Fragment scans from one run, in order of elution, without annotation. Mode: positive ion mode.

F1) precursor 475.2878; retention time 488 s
475.2851 999
331.1713 26

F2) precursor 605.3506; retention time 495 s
605.3468 999
604.3995 128

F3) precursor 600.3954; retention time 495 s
313.3659 999
374.4359 947
108.9890 894
87.9577 877
541.3155 873
275.9662 864
80.0398 841
411.0764 825
488.3758 824
397.9514 822
453.3912 821
287.0843 811
303.1130 782
371.1508 776
284.7650 769
141.8560 759
58.0074 753
77.0563 749

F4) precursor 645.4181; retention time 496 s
645.4166 999

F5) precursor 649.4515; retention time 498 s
323.2562 999
577.3478 395
171.1379 235
133.0847 181
444.8574 178
305.6835 173
486.7965 164
83.9382 155
54.9585 154
488.7643 152
216.1988 145
360.0969 139
85.9566 137
60.0449 130

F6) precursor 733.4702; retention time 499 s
733.4678 999

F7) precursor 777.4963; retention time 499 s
777.4940 999
777.6707 27

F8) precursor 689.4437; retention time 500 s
689.4413 999

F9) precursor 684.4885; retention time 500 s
323.2559 999
93.8675 193
76.9332 182
424.9405 178
66.9250 178
185.0244 172
231.9062 168
193.8117 164
66.9854 150

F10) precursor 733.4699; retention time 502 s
733.4678 999

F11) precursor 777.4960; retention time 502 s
777.4941 999
777.6153 38
777.6708 34

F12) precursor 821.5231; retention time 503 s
821.5200 999
821.6501 42
821.7131 39

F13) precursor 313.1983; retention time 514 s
268.2626 999
313.2010 399
127.1112 246
128.1146 139
155.1425 48
156.1458 40
267.1732 35
186.2209 33
187.2246 33
295.1679 27
239.1425 27
109.1005 25
253.1578 20

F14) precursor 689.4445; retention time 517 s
689.4420 999
516.2757 5
575.3341 5

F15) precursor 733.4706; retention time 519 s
733.4679 999
414.5108 17
430.2426 17
663.7569 17
355.2931 16
136.0406 14
322.8002 14
145.0724 14
81.8895 14
193.1854 13
68.9093 13
54.9053 13

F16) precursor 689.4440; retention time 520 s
689.4426 999
562.3647 8

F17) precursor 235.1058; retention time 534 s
235.1055 999
151.0385 471
111.0532 180
152.0419 10

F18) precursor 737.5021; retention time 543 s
737.4994 999
737.6619 29

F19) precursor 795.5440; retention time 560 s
795.5424 999

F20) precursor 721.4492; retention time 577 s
721.4533 999
270.9424 43
186.1308 33
657.7418 31
170.1882 29
76.8775 29
175.9291 28
272.9997 27
613.4484 25
142.9734 24
232.0849 23
59.9844 22

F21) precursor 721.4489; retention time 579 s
721.4521 999
601.3808 37
599.8384 34
145.8092 23
554.0881 22
708.4747 22
162.9754 22
279.9839 21
666.4242 21
700.7184 21
331.4024 21
382.0174 20
544.7260 20
347.8272 20
399.6889 20
468.9445 20
86.1069 19
153.8089 19
503.3876 19
98.0919 19
87.0645 18
129.8775 18

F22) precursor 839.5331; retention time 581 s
839.5302 999
839.6641 46
839.7296 36

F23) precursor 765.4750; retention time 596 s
124.9991 999
361.2924 417
259.7432 410
736.3019 389
169.0257 389
603.6447 381
583.9534 367
269.2504 348
251.7579 342
50.9045 340

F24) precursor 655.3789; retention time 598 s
655.3765 999
575.4106 804
455.1636 481
576.4141 271
513.3738 113
456.1671 98
637.3667 80
367.1115 77
411.1373 50
514.3782 38
549.3148 34
638.3691 31
557.3996 29
227.1993 26
528.3559 26
323.0855 26
527.3555 23
577.4170 21
143.1061 19
171.1374 18

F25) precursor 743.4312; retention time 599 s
743.4251 999
663.4633 758
543.2158 351
601.4302 145
725.4076 90
455.1628 87
367.1113 73
323.0849 68
499.1854 59
411.1383 46
597.4046 33
403.7864 33
665.7777 29
320.0273 29
121.9469 28
386.3330 28
533.7839 27
199.0596 26

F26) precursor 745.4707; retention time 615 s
745.4678 999
227.1995 12
89.0593 12
133.0855 9
293.9958 8
545.2988 6
81.0581 5
417.8878 5
330.0323 5
230.8640 5
209.8664 5

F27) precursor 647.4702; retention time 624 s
647.4677 999
646.3829 18

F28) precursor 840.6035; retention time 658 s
199.1320 999
299.2567 314
283.2619 276
227.1998 122
215.1259 82
497.3792 65
99.0796 51
183.1367 51
243.1575 45
133.0850 35
196.9902 33
565.1121 31
259.1550 23
171.1001 22
636.2778 22
229.1395 22
389.9005 21
192.1551 21
453.1755 20
57.9233 20
243.9871 20

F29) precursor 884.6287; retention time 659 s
199.1321 999
299.2567 331
227.1995 136
99.0799 89
497.3812 73
133.0851 45
225.1485 37
243.1597 36
89.0595 35
183.1387 34
181.1221 34
109.1013 33
453.3565 30
183.1744 22

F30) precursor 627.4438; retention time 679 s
627.4415 999

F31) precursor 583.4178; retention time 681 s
583.4151 999

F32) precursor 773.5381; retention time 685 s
773.5344 999
573.3583 8

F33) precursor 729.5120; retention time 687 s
729.5091 999
529.3325 8

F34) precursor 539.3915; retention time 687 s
539.3895 999
339.2128 22
395.2751 20
396.2770 6

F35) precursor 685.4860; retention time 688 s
685.4827 999
485.3071 8

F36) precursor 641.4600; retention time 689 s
641.4567 999
469.3115 6

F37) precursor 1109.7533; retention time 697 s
1109.7487 999
1109.9493 59
1110.0514 41

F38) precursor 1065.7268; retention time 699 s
1065.7218 999
1065.9156 47
1066.0049 41

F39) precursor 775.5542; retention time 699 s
775.5513 999
775.6718 42
775.7278 37

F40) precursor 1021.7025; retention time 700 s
1021.6968 999
1021.9615 46
1021.8784 45

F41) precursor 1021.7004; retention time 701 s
1021.6967 999
1021.8770 49
1021.9615 46

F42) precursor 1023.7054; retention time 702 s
1021.6963 999
1023.7020 781
1021.8768 53

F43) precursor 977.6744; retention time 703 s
977.6706 999
977.8370 55
977.9203 46

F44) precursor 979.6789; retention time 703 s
977.6709 999
979.6768 617
977.9206 34
977.8461 32

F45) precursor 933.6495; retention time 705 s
933.6449 999
933.8021 45
933.8782 37

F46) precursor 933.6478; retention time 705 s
933.6443 999
933.8015 43
933.8776 39

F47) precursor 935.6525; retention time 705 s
933.6453 999
935.6511 688
933.8784 29
933.8085 28

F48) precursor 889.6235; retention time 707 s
889.6181 999
889.7646 45
889.8350 40

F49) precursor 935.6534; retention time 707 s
935.6505 999
933.6475 98

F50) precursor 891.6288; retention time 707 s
889.6191 999
891.6249 788
889.7664 37
889.8356 36

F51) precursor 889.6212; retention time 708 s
889.6189 999
889.8362 28

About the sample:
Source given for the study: environmental samples
Instrument: LTQ Orbitrap Elite
Sample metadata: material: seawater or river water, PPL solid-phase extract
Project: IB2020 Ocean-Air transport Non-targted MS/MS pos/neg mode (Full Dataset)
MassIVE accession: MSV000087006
